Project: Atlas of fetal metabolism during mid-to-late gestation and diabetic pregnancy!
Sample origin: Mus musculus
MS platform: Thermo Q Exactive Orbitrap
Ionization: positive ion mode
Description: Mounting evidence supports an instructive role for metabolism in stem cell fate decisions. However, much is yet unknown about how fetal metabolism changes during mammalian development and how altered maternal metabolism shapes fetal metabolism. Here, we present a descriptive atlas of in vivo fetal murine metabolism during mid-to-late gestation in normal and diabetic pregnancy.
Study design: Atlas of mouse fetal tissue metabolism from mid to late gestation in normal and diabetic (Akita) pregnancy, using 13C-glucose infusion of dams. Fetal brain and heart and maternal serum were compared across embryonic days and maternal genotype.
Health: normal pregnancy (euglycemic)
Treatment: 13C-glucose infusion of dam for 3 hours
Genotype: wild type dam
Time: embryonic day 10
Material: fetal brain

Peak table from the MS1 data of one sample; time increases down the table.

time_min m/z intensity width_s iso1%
17.00 78.9562 1.9e6 34 -
17.00 266.8651 1.3e6 23 2
17.00 328.8653 7.1e5 23 -
17.00 244.8833 3.7e5 23 -
17.00 306.8833 3.4e5 27 -
17.05 160.9011 7.2e6 23 1
17.05 200.8936 2.2e6 27 1
17.05 94.9300 1.1e6 23 -
17.05 282.8390 5.3e5 20 -
17.05 138.9193 3.0e5 23 -
17.05 344.8392 2.8e5 20 -
17.11 176.8751 1.2e6 20 -
17.11 250.0506 7.1e5 66 8
17.11 216.8675 4.6e5 20 -
17.75 176.8752 3.3e5 29 -
22.92 212.0947 8.5e6 316 7
22.92 276.1953 8.4e5 24 19
22.97 313.1428 6.3e5 24 20
22.97 228.1955 3.2e5 27 12
23.14 202.1799 5.2e5 42 12
27.54 118.0864 4.9e5 81 -
